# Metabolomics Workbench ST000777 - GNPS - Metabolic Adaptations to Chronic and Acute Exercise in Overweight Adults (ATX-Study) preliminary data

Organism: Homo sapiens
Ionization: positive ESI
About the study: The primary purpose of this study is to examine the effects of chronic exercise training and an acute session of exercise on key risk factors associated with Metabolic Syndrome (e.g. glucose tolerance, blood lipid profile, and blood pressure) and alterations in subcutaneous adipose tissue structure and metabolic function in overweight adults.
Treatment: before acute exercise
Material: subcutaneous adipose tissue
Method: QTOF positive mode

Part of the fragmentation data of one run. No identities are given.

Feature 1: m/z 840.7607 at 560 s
313.2750 3 | 517.4172 2 | 518.4234 6 | 519.4297 6 | 520.4363 4 | 521.4562 18 | 523.4697 29 | 524.4721 7 | 525.4725 6 | 543.4388 8 | 545.4551 10 | 547.4663 3 | 549.4863 100 | 551.5007 94 | 553.5064 2 | 565.4849 3 | 566.4862 15 | 567.4872 20 | 577.5170 16 | 579.5303 3 | 594.5143 5 | 595.5221 7 | 597.4880 7 | 624.5071 2 | 805.7239 16 | 823.6747 9 | 823.7282 23

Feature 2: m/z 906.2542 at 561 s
221.0831 4 | 275.2007 2 | 281.0512 5 | 341.0174 6 | 355.0699 14 | 415.0363 2 | 429.0880 19 | 576.5126 2 | 577.5167 7 | 578.5226 7 | 588.5027 3 | 589.5207 2 | 590.5214 2 | 599.4997 3 | 602.5243 3 | 603.5317 2 | 604.5320 3 | 605.4747 2 | 606.4715 2 | 606.5049 3 | 607.5047 2 | 632.4980 4 | 633.5039 4 | 870.7524 16 | 871.7469 9 | 889.2220 4 | 889.7630 2 | 906.2545 100

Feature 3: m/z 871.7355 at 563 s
179.1427 4 | 277.2156 15 | 351.2528 1 | 577.5165 42 | 589.4796 40 | 615.4955 59 | 871.7314 100

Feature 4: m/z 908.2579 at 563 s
261.2243 6 | 277.2137 10 | 313.2740 12 | 573.4908 18 | 575.4979 34 | 577.5167 100 | 579.5287 54 | 580.5417 13 | 588.4666 12 | 589.4783 58 | 590.5197 11 | 591.4921 22 | 601.5164 79 | 604.5349 6 | 606.4788 8 | 617.5094 71 | 634.5134 17 | 717.6144 6 | 731.6143 7 | 839.7477 7 | 855.7318 26 | 857.7547 63 | 872.7430 24 | 873.7559 49 | 890.7491 7 | 890.7646 7 | 890.7798 14 | 908.2516 54

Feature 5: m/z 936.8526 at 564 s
88.1131 9 | 339.2881 7 | 340.2922 6 | 578.5179 6 | 600.5012 7 | 601.5103 34 | 602.5195 52 | 603.5251 80 | 604.5359 60 | 605.5398 77 | 606.5505 15 | 607.5560 21 | 615.4932 7 | 616.4970 14 | 617.5079 47 | 618.5146 45 | 619.5187 48 | 644.5299 6 | 645.5352 9 | 745.6213 5 | 759.6352 10 | 773.6484 5 | 867.7638 11 | 883.7592 24 | 885.7760 100 | 901.7720 63 | 918.7957 14 | 919.7354 11

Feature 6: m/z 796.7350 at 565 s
102.1292 74 | 796.7350 100

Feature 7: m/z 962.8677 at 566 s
88.1142 71 | 89.1183 8 | 600.5096 7 | 601.5098 9 | 603.5452 16 | 604.5407 15 | 605.5420 42 | 615.4988 24 | 616.4924 7 | 616.5132 6 | 617.5115 22 | 619.5151 8 | 627.5262 9 | 629.5317 8 | 630.5618 9 | 631.5648 18 | 632.5688 11 | 633.5723 31 | 643.5260 19 | 644.5333 23 | 645.5379 41 | 803.6599 11 | 827.7056 8 | 909.7724 26 | 911.7964 59 | 927.7903 100 | 944.8208 17 | 945.7567 16

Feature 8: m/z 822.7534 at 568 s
60.0836 2 | 102.1288 82 | 822.7476 100

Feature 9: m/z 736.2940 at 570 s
184.0686 6 | 437.3596 28 | 439.3784 73 | 491.4123 25 | 519.4377 100 | 549.4958 21 | 575.5062 37

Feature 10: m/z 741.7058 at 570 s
439.3765 9 | 440.3805 27 | 441.3844 38 | 442.3853 22 | 465.3931 6 | 466.3976 24 | 467.3987 40 | 468.4021 39 | 469.4145 12 | 470.4166 7 | 494.4295 11 | 495.4276 25 | 496.4343 25 | 497.4408 6 | 498.4509 6 | 521.4549 8 | 522.4598 38 | 523.4612 83 | 524.4654 100 | 525.4761 22 | 526.4803 17 | 550.4933 4 | 551.4935 9 | 552.4951 11 | 578.5240 3 | 579.5230 8 | 580.5261 12 | 724.6360 3

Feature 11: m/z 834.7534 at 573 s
88.1140 70 | 521.4544 2 | 523.4686 5 | 547.4732 2 | 549.4850 5 | 561.3410 1 | 575.5010 19 | 577.5165 9 | 603.5321 8 | 817.6808 2 | 834.7473 100

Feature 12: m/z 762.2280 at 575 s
184.0731 100 | 184.0847 18 | 762.2362 19

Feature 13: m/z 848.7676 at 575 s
60.0827 1 | 88.1138 5 | 100.1129 1 | 102.1291 39 | 537.4838 1 | 549.4857 3 | 551.4987 1 | 570.4479 1 | 575.4991 6 | 577.5005 1 | 577.5247 1 | 589.5151 1 | 592.5007 2 | 831.6438 2 | 831.7748 1 | 848.7600 100

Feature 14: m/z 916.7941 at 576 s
279.2308 3 | 577.5148 6 | 601.5156 10 | 603.5309 49 | 605.5445 3 | 615.4945 20 | 617.5097 100 | 619.5255 16 | 643.5251 4 | 881.7538 3 | 899.7636 49 | 916.7869 68

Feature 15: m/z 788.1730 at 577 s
125.0046 14 | 184.0706 100 | 467.3939 50 | 489.3965 20 | 490.5062 27 | 502.3965 28 | 515.4156 28 | 517.4315 7 | 549.4874 51 | 565.5048 22 | 573.4764 22 | 599.5115 8 | 603.5357 38 | 769.6290 26

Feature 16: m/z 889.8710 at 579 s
88.1131 43 | 89.1168 13 | 102.1299 5 | 116.1452 6 | 277.2159 7 | 521.4529 5 | 522.4506 6 | 575.5005 18 | 576.5037 40 | 577.5101 25 | 578.5204 45 | 589.4795 19 | 590.4836 43 | 591.4929 12 | 592.5018 15 | 602.5169 13 | 603.5219 6 | 604.5372 9 | 615.4946 32 | 616.4993 73 | 617.4962 5 | 618.5087 8 | 672.4581 7 | 733.5902 5 | 854.7347 21 | 872.7388 100 | 872.7969 4 | 889.8648 11

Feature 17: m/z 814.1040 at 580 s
88.1119 100 | 89.1201 31 | 121.1037 6 | 184.0698 54 | 184.0788 27 | 519.4349 57 | 628.5271 38 | 740.6724 14

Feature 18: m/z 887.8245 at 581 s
88.1135 83 | 89.1167 9 | 575.5006 49 | 576.5021 100 | 577.5164 3 | 578.5172 6 | 600.5012 2 | 601.5114 4 | 602.5168 9 | 603.5294 4 | 604.5334 6 | 614.4801 3 | 852.7120 3 | 870.7198 26

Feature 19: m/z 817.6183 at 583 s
261.2200 9 | 262.2247 4 | 495.4411 5 | 496.4428 7 | 517.4249 35 | 518.4266 54 | 519.4393 50 | 520.4422 91 | 521.4545 61 | 522.4586 93 | 543.4377 19 | 544.4423 31 | 545.4534 14 | 546.4581 23 | 547.4706 7 | 548.4728 11 | 550.4904 4 | 571.4703 13 | 572.4739 26 | 573.4864 13 | 574.4894 27 | 576.5045 11 | 599.5016 33 | 600.5042 100 | 601.5172 13 | 602.5198 29 | 782.6694 17 | 800.6798 71

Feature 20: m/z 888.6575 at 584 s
88.1136 34 | 102.1285 9 | 313.2738 4 | 339.2924 4 | 491.3691 5 | 521.4633 5 | 549.4866 6 | 551.5001 4 | 575.5008 83 | 576.5067 55 | 576.5379 6 | 577.5097 100 | 578.5176 21 | 579.5237 24 | 589.3831 5 | 589.4810 25 | 591.3967 4 | 591.4927 18 | 601.5206 11 | 603.5292 14 | 615.4941 58 | 617.5093 6 | 643.4190 5 | 671.4477 6 | 771.6464 4 | 853.7283 16 | 871.7346 63 | 888.6531 40

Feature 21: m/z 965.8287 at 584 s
88.1135 100 | 89.1166 21 | 262.2300 18 | 300.2368 13 | 429.3518 29 | 573.4799 18 | 597.4769 19 | 598.5089 19 | 602.5309 16 | 604.5356 47 | 605.5598 19 | 606.5657 14 | 617.5245 19 | 634.5950 29 | 635.5834 53 | 636.5947 66 | 646.5599 43 | 666.4064 15 | 668.4228 29 | 692.4319 25 | 806.6900 11 | 893.7448 11 | 912.7950 69 | 930.7821 17 | 930.8218 48 | 948.6400 12 | 948.6682 17 | 962.7683 12

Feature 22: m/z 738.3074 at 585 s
439.3761 14 | 465.3847 33 | 467.3801 7 | 467.3999 5 | 493.4306 12 | 495.4386 5 | 521.4544 100 | 523.4767 13

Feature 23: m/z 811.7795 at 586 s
88.1134 100 | 89.1166 12 | 524.4771 6 | 551.5034 6 | 552.5022 6 | 580.5369 4 | 809.1683 3

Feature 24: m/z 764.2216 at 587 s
184.0723 14 | 467.4171 100 | 493.4394 11 | 519.4407 67 | 521.4545 26 | 547.4681 65 | 547.4924 18 | 579.5286 64 | 616.1589 29 | 617.1641 79 | 617.1915 37

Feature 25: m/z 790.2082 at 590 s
263.2328 20 | 491.4049 100 | 493.4235 62 | 493.4490 14 | 495.4514 14 | 507.4344 21 | 517.4299 53 | 519.4523 11 | 573.4913 41 | 601.5280 8 | 605.5602 100 | 772.7546 35 | 773.6415 17

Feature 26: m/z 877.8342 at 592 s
88.1133 5 | 102.1285 100 | 103.1321 13 | 577.5161 2 | 595.4720 5 | 597.4847 8 | 599.4981 3 | 601.5131 3 | 604.5252 4 | 859.7236 3 | 874.9769 2

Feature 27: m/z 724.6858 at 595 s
361.2604 11 | 425.3688 10 | 439.3733 13 | 453.4293 32 | 465.3958 29 | 479.4380 31 | 479.4586 21 | 481.4534 38 | 481.4695 17 | 507.4750 100 | 509.4924 24 | 535.4901 50 | 563.5200 9 | 563.5452 6 | 663.4559 12 | 707.5715 10 | 707.6580 22 | 724.6941 26

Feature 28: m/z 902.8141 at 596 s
88.1135 8 | 100.1123 1 | 102.1287 23 | 601.5192 1 | 603.5330 3 | 606.5468 1 | 618.5141 2 | 620.5244 1 | 621.4750 1 | 622.4845 2 | 885.7589 1 | 902.8060 100

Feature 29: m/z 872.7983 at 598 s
261.2218 5 | 262.2252 4 | 263.2358 4 | 264.2402 3 | 337.2732 2 | 338.2782 2 | 549.4791 2 | 571.4709 7 | 572.4749 23 | 573.4832 60 | 574.4893 83 | 575.4942 100 | 576.5045 52 | 577.5085 55 | 597.4859 10 | 598.4897 36 | 599.4960 59 | 600.5051 53 | 601.5093 66 | 602.5202 3 | 603.5251 5 | 837.7211 15 | 854.7247 5 | 855.7310 90 | 869.9703 4

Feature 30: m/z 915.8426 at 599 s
88.1133 46 | 89.1177 4 | 339.2840 3 | 578.5172 3 | 602.5281 4 | 603.5309 47 | 604.5347 100 | 605.5413 3 | 606.5535 3 | 615.4916 3 | 616.4928 3 | 880.7214 2 | 898.7469 25

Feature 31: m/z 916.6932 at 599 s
88.1139 100 | 89.1158 6 | 102.1287 39 | 549.4793 12 | 575.4994 8 | 577.5165 18 | 601.5021 5 | 601.5190 4 | 603.5321 49 | 604.5356 35 | 605.5385 46 | 615.4986 10 | 616.4977 5 | 617.4052 21 | 617.5117 39 | 619.4268 8 | 619.5218 4 | 643.4288 19 | 645.4479 5 | 671.4462 8 | 799.6716 5 | 881.7346 4 | 898.7634 5 | 899.7646 34 | 916.6840 75

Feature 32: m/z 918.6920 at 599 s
88.1129 6 | 89.1160 2 | 102.1290 2 | 116.1433 3 | 261.2224 2 | 279.2311 3 | 495.4044 3 | 549.4812 3 | 573.4927 3 | 577.5121 4 | 599.5011 3 | 601.5139 7 | 603.5275 10 | 605.5479 43 | 607.5662 3 | 617.5095 71 | 618.5234 2 | 619.3959 5 | 619.5207 53 | 644.4277 2 | 645.4200 6 | 645.5156 2 | 645.5480 3 | 647.4392 2 | 673.4396 1 | 883.7741 7 | 901.7784 36 | 918.6859 100

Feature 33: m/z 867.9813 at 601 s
88.1133 100 | 89.1165 30 | 116.1445 9 | 117.1500 2 | 552.5067 3 | 576.5149 3 | 578.5244 6 | 579.5291 7 | 580.5280 4 | 850.7540 6

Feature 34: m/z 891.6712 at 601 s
88.1136 91 | 89.1181 8 | 521.4513 3 | 578.5258 5 | 603.5214 3 | 604.5444 5 | 618.5108 2 | 872.8295 2 | 888.9506 6 | 889.0182 2 | 891.6775 100

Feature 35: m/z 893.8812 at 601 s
88.1145 57 | 89.1172 21 | 116.1435 88 | 117.1456 11 | 339.2880 4 | 354.2500 5 | 576.4968 16 | 577.5026 23 | 577.5281 10 | 578.5230 56 | 579.5253 6 | 580.5394 15 | 592.5103 4 | 593.5053 10 | 593.5380 4 | 594.5173 47 | 602.5210 11 | 602.5345 6 | 603.5309 4 | 604.5386 7 | 606.5412 9 | 606.5757 4 | 619.5248 35 | 620.5294 73 | 768.7154 3 | 828.6585 5 | 876.7689 100 | 890.8434 4

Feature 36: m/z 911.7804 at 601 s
59.0649 4 | 337.2762 2 | 564.4860 3 | 575.4941 2 | 589.4857 3 | 589.5165 2 | 590.5119 3 | 591.5264 2 | 592.5240 2 | 597.4797 15 | 599.4990 21 | 601.5093 13 | 601.5285 3 | 613.5164 2 | 614.5324 3 | 625.5327 2 | 826.6953 13 | 851.6476 1 | 861.6880 4 | 873.7596 1 | 875.6610 2 | 879.7302 8 | 879.7586 4 | 893.8412 3 | 894.7446 5 | 894.7773 5 | 896.7657 4 | 911.7735 100

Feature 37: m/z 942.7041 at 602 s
88.1133 64 | 89.1160 4 | 102.1304 15 | 573.4778 5 | 575.4662 3 | 575.5029 18 | 577.5316 3 | 601.5146 9 | 603.5269 12 | 605.5433 6 | 643.4220 21 | 643.5544 3 | 645.4352 12 | 669.4399 26 | 671.4290 5 | 907.7770 3 | 942.7011 100

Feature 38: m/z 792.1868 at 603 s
493.4314 62 | 495.4391 100 | 519.4276 56 | 519.4582 11 | 523.4756 58 | 549.4796 17 | 575.4814 18 | 575.5064 39 | 617.1857 6

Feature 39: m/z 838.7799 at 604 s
59.0627 1 | 88.1139 21 | 495.4418 1 | 496.4383 4 | 521.4577 1 | 522.4522 6 | 523.4717 1 | 550.4843 3 | 551.5113 2 | 564.5046 2 | 565.4785 1 | 565.5037 1 | 566.5081 2 | 578.5030 1 | 578.5286 1 | 579.5184 1 | 595.4600 1 | 653.5143 1 | 653.5468 1 | 761.5222 1 | 778.6963 1 | 779.6209 1 | 821.7113 1 | 821.7408 1 | 838.7774 100

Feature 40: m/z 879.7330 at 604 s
88.1146 1 | 102.1288 14 | 103.1321 2 | 575.5123 2 | 597.4675 1 | 597.4827 1 | 597.5013 1 | 599.4870 1 | 599.5109 1 | 861.7294 1 | 879.7345 100

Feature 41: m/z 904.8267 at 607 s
88.1135 3 | 102.1289 31 | 602.5380 1 | 901.9073 1 | 904.8275 100

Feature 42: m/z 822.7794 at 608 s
520.4430 5 | 521.4532 14 | 522.4592 20 | 523.4688 75 | 524.4733 29 | 525.4778 27 | 547.4691 10 | 548.4744 30 | 549.4833 100 | 550.4880 9 | 551.4960 18 | 575.4999 6 | 576.5042 20 | 577.5143 67 | 578.5180 4 | 579.5239 5 | 603.5291 2 | 604.5350 9 | 605.5392 18 | 805.7198 4

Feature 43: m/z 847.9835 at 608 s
237.2224 2 | 263.2372 5 | 264.2404 3 | 313.2738 3 | 546.4584 4 | 547.4700 50 | 548.4730 76 | 549.4846 70 | 550.4872 100 | 551.4999 6 | 552.5059 11 | 573.4852 56 | 574.4882 95 | 575.5004 49 | 576.5031 83 | 577.5173 3 | 578.5194 6 | 601.5165 34 | 602.5197 72 | 603.5335 4 | 604.5354 10 | 812.7165 7 | 830.7266 37 | 845.0457 3

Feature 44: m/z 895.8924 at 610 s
88.1135 26 | 89.1181 7 | 102.1262 10 | 599.5051 9 | 615.4915 6 | 813.7060 10 | 877.7052 36 | 877.7238 100 | 878.7547 18 | 895.8802 32

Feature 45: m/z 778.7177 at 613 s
71.0935 2 | 83.0863 3 | 116.1453 23 | 479.4400 13 | 481.4616 100 | 493.4208 6 | 507.4771 47 | 519.4324 52 | 533.4838 3 | 535.4995 24 | 535.5172 7 | 535.5379 5 | 561.5206 55 | 561.5545 3 | 589.5408 16 | 617.1979 7 | 761.6790 6 | 761.7053 6 | 778.7245 45

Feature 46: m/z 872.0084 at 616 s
262.2187 15 | 551.4982 58 | 561.4842 25 | 563.5048 43 | 572.4682 41 | 573.4789 50 | 573.4967 19 | 574.4891 64 | 575.4947 100 | 576.4940 47 | 577.5179 74 | 587.5054 18 | 589.4726 11 | 589.5136 15 | 597.4879 27 | 598.4893 73 | 599.5069 71 | 600.4923 26 | 600.5269 21 | 601.5142 33 | 615.4956 14 | 836.7291 38 | 837.7385 23 | 837.7671 13 | 853.7393 31 | 854.7275 100 | 855.6981 16 | 855.7476 55

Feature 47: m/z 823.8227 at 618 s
521.4536 8 | 522.4583 13 | 523.4704 49 | 524.4734 77 | 549.4850 55 | 550.4883 100 | 551.5002 8 | 552.5044 16 | 577.5163 28 | 578.5199 65 | 605.5466 4 | 606.5513 12 | 806.7255 4

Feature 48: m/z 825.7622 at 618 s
212.2058 1 | 239.2364 1 | 267.2581 1 | 522.4587 2 | 523.4643 6 | 524.4716 13 | 525.4762 17 | 526.4795 13 | 549.4841 4 | 550.4902 16 | 551.4917 28 | 552.4965 22 | 553.5056 4 | 554.5107 3 | 577.5063 1 | 577.5311 1 | 578.5174 8 | 579.5225 13 | 580.5240 12 | 607.5483 3 | 608.5580 2 | 808.7244 1 | 825.7571 100

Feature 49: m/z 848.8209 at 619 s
239.2365 3 | 263.2364 3 | 265.2528 4 | 313.2730 3 | 547.4690 11 | 549.4831 96 | 551.4995 50 | 575.4983 100 | 577.5132 67 | 603.5297 50 | 605.5439 2 | 831.7379 11 | 846.0562 3

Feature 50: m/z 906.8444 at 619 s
60.0832 1 | 74.0995 1 | 88.1136 8 | 102.1289 20 | 602.5110 1 | 603.5353 1 | 606.5140 1 | 623.5063 2 | 624.4857 1 | 906.8369 100

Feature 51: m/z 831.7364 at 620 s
149.1315 2 | 263.2359 3 | 313.2777 5 | 547.4816 5 | 549.4847 59 | 551.4995 51 | 575.4971 77 | 576.5151 2 | 577.5165 24 | 603.5211 12 | 813.7197 7 | 814.7588 2 | 831.7363 100
